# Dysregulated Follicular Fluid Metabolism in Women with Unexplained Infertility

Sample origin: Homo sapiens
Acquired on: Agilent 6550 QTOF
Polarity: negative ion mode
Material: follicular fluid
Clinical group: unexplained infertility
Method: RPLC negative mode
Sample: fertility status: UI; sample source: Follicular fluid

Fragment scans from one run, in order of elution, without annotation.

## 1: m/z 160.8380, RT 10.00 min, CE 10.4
strong (>30%): 142.991 160.838
medium (5-30%): 108.020 117.930 118.027 125.870

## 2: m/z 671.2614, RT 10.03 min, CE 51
strong (>30%): 229.001 335.981 337.150 374.982 446.958 481.979 496.947 635.273 636.291
medium (5-30%): 266.972 363.030 390.974 473.281 495.953

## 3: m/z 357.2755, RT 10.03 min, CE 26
strong (>30%): 357.275
medium (5-30%): 101.047 135.096 140.071 159.080 189.155 231.156 272.991 283.240 309.005 315.282 318.980 323.113 340.984

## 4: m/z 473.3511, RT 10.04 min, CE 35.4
strong (>30%): 279.227 441.390
medium (5-30%): 113.022 203.140 205.154 268.979 280.235 411.361 413.297 455.333 455.351 457.246 457.365 473.353

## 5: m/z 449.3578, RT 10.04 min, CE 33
strong (>30%): 255.231 387.355 405.371 431.347 432.351
medium (5-30%): 111.078 130.084 282.994 388.366 406.375 413.339 433.362 434.363 449.353

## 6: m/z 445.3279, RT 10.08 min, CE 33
strong (>30%): 162.836 403.352 404.354 429.332
medium (5-30%): 134.068 160.837 171.094 217.047 279.229 287.268 401.335 405.359 412.382 430.329

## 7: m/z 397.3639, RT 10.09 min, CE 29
strong (>30%): 397.365
medium (5-30%): 130.086 339.192 340.193 379.351 395.338
weak (<5%): 128.113 141.129 174.993 226.985 228.984 256.980 290.980 340.978

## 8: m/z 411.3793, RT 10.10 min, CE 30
strong (>30%): 411.380
weak (<5%): 141.124 156.143 174.979 222.999 279.222 292.974 297.236 326.984 370.974 393.316 393.371 395.331 409.364

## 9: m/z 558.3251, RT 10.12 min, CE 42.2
strong (>30%): 283.260
medium (5-30%): 224.066 284.265
weak (<5%): 152.994

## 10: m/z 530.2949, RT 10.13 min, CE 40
strong (>30%): 255.229
medium (5-30%): 224.066 256.232
weak (<5%): 168.041

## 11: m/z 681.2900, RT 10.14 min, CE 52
strong (>30%): 148.999 156.915 162.833 168.042 214.011 238.971 285.124 294.967 337.009 385.171 388.980 414.173 447.081 625.962

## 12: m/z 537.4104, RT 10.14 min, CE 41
strong (>30%): 255.230
medium (5-30%): 224.065 256.231 297.238 315.249
weak (<5%): 152.992 316.252

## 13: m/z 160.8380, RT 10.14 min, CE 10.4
strong (>30%): 160.839

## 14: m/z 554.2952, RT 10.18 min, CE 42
strong (>30%): 279.229 281.244 283.260
medium (5-30%): 152.992 168.040 224.066 242.074 280.233 282.249

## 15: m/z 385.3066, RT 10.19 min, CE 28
strong (>30%): 385.305
medium (5-30%): 141.994 142.986 210.997 216.982 222.997 252.983 264.987 272.974 290.999 315.985 318.975 325.182 346.990

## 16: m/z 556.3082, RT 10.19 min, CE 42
strong (>30%): 283.260
medium (5-30%): 224.065 281.245 284.263
weak (<5%): 279.229

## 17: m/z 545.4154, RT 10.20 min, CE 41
strong (>30%): 113.094 143.067 160.839 162.835 168.040 269.244 429.334 527.397 529.421 545.414
medium (5-30%): 114.095 303.226 483.417 528.405

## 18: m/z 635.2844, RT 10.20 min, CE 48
strong (>30%): 367.163 635.283
medium (5-30%): 112.981 148.996 176.985 205.158 242.992 267.113 337.156 368.167
weak (<5%): 112.890 138.918 344.982 347.077

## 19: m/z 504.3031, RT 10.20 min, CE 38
strong (>30%): 279.229 281.244 283.260
medium (5-30%): 152.992 168.038 224.066 280.232 282.248
weak (<5%): 197.152 236.133 486.399

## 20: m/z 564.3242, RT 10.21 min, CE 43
strong (>30%): 224.065 279.229 281.244 283.260
medium (5-30%): 168.040 251.199 271.225 280.232 281.212 282.248 297.239 313.236 315.249 549.443

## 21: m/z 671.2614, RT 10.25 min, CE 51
strong (>30%): 248.972 264.298 323.933 349.018 367.102 367.164 382.987 466.981 473.244 578.377 614.428 615.452 635.283 636.285

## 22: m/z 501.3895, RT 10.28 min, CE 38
strong (>30%): 279.228 485.392
medium (5-30%): 162.834 168.039 227.197 280.234 439.388 441.406 442.406 459.410 483.379 484.382 486.399 501.393

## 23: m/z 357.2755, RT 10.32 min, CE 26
strong (>30%): 151.145 167.903 169.001 207.004 208.998 219.207 268.979 272.992 276.980 290.977 309.146 310.987 316.995 357.273

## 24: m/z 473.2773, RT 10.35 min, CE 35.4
strong (>30%): 473.277
medium (5-30%): 205.156 457.246
weak (<5%): 206.159 267.082 267.114 279.230 411.351 413.444 415.387 441.218 443.228 458.250 459.254

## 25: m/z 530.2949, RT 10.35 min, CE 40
strong (>30%): 255.229
medium (5-30%): 168.039 224.064 256.233 473.279

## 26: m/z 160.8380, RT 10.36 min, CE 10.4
strong (>30%): 160.838
medium (5-30%): 142.989

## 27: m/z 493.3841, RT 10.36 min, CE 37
strong (>30%): 225.219 271.223
medium (5-30%): 179.177 197.151 215.161 226.223 239.161 272.228 279.233 297.241 298.242 310.986 433.404 477.393

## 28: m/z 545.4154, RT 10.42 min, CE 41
strong (>30%): 143.069 160.840 162.835 267.192 268.195 271.223 295.225 545.412
medium (5-30%): 125.093 277.213 431.348 433.361 513.425 531.434

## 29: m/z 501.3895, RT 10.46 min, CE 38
strong (>30%): 279.227 439.392 483.379 485.389
medium (5-30%): 181.118 221.151 224.064 432.387 441.398 457.402 458.392 467.369 486.397 487.409

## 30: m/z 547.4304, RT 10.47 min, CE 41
strong (>30%): 113.094 225.219 267.192 271.224 279.228 295.224 297.237 433.362 487.447 505.456 513.425 531.435
medium (5-30%): 296.226 431.348

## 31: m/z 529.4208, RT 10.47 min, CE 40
strong (>30%): 255.229
medium (5-30%): 152.991 224.065 256.232 467.419 468.428 469.440 473.272 511.415 512.414 513.424 529.416
weak (<5%): 242.073 253.210

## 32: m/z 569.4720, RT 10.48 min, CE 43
strong (>30%): 225.217 271.222 279.228 295.224 297.238 315.249
medium (5-30%): 171.099 253.214 277.213 313.230 316.254 551.460 555.434 569.465

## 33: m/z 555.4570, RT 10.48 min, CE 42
strong (>30%): 279.227 281.245 283.260 463.410 464.412 481.422
medium (5-30%): 224.066 280.232 282.249 297.239 437.432 465.419 482.423 539.441

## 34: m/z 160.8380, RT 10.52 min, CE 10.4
strong (>30%): 135.024 160.838

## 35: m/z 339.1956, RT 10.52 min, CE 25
strong (>30%): 183.009 339.194
medium (5-30%): 119.049 184.013 197.027 216.987 277.219 302.979
weak (<5%): 168.983 188.974 199.032 224.976 262.987 320.994

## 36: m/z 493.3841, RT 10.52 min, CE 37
strong (>30%): 225.218 271.222
medium (5-30%): 141.126 198.153 215.163 226.222 227.230 239.158 272.227 279.230 297.236 303.000 431.420 477.385

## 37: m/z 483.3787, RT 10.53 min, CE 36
strong (>30%): 139.037 483.378
medium (5-30%): 140.041 152.045
weak (<5%): 177.089 227.992 264.985 316.973 340.978 346.977 364.978 424.979 439.435 465.421

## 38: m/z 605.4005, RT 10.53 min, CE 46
strong (>30%): 163.073
medium (5-30%): 113.021 115.002 117.015 164.075 165.053 225.150 259.078 295.220 315.248 489.464 517.451 535.465 573.445

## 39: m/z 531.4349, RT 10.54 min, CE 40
strong (>30%): 255.227 256.232 469.435 470.439 513.423 514.426 531.438
medium (5-30%): 195.136 279.229 471.446 473.275 474.277 515.436 516.440

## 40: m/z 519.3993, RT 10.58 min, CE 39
strong (>30%): 225.219 249.181 251.234 253.251 267.192 269.207 271.222 297.238 298.243
medium (5-30%): 253.212 272.228 299.254 477.426 503.409

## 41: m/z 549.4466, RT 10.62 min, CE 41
strong (>30%): 225.218 253.211 271.223 272.228 279.228 295.225 297.237 507.474 508.475 533.450 534.458
medium (5-30%): 281.240 489.459 490.466

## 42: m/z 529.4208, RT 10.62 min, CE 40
strong (>30%): 255.229
medium (5-30%): 195.136 224.068 256.232 257.233 467.418 469.435 470.438 511.413 512.412 513.423 514.376
weak (<5%): 279.230 515.442

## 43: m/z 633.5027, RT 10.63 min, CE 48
strong (>30%): 541.456 542.461 543.469 544.471 559.465 561.484
medium (5-30%): 168.040 266.988 279.229 500.484 515.477 518.489 560.467 562.482

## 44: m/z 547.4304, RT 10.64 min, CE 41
strong (>30%): 225.218 271.223 295.223 297.239 507.471 533.449
medium (5-30%): 162.835 226.221 251.234 253.212 267.193 269.208 279.229 531.437

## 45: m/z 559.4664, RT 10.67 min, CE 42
strong (>30%): 195.135 283.257 497.468 541.456 542.457 543.469 559.460
medium (5-30%): 127.074 169.119 251.065 266.984 284.261 498.474 500.483

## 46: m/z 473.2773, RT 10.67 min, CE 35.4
strong (>30%): 473.277
medium (5-30%): 205.157 457.245
weak (<5%): 115.002 197.140 198.993 206.161 207.066 208.138 253.177 267.103 268.043 406.991 458.249

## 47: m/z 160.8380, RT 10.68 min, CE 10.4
strong (>30%): 160.839
medium (5-30%): 140.993

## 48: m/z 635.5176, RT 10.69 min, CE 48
strong (>30%): 543.471 544.475 545.479 561.481 562.484 563.496
medium (5-30%): 187.871 326.979 340.260 499.482 517.491 519.474 546.488 564.500

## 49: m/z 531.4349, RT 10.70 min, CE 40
strong (>30%): 255.229
medium (5-30%): 152.995 224.065 255.194 256.232 257.238 469.434 471.445 472.455 513.423 514.422 515.442 516.441 531.435

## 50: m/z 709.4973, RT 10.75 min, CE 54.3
strong (>30%): 168.040

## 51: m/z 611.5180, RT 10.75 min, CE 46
strong (>30%): 519.470 520.474 537.481
medium (5-30%): 279.228 297.240 521.477 537.434 538.482 559.468
weak (<5%): 202.971 296.225 531.479

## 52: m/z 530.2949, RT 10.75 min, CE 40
strong (>30%): 255.228
medium (5-30%): 224.064 256.232

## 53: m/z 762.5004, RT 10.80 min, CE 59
strong (>30%): 168.040 255.229 279.229
medium (5-30%): 140.008 196.032 227.198 256.230 280.232 281.245 303.225 304.231
weak (<5%): 121.099 169.045

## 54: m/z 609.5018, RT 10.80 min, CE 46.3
strong (>30%): 519.473 520.474 537.482
medium (5-30%): 475.481 517.456 518.459 535.470 538.486
weak (<5%): 491.477 521.473

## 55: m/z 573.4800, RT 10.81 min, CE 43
strong (>30%): 251.237 277.215 295.225 297.238
medium (5-30%): 126.100 168.037 171.099 279.226 281.246 476.483 519.469 532.476 533.492 557.451

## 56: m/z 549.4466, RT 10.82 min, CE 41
strong (>30%): 225.219 271.223 297.239 507.470
medium (5-30%): 171.099 226.222 272.225 279.229 295.223 298.240 505.460 508.471 533.449 534.454

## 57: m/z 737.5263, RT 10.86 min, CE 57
strong (>30%): 168.040
medium (5-30%): 169.042 255.227 279.228

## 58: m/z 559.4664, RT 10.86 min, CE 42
strong (>30%): 240.984 283.262 497.464 498.471 499.475 541.458 542.460 543.471 544.476 559.467
medium (5-30%): 181.122 261.219 279.229 284.262

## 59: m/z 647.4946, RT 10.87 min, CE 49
strong (>30%): 519.471 520.475 537.483 538.481
medium (5-30%): 475.481 476.490 517.456 521.478
weak (<5%): 179.984 287.225 491.476

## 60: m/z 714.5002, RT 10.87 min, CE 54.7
strong (>30%): 255.228 279.228
medium (5-30%): 140.008 168.039 196.034 280.232 281.246
weak (<5%): 256.233 282.248
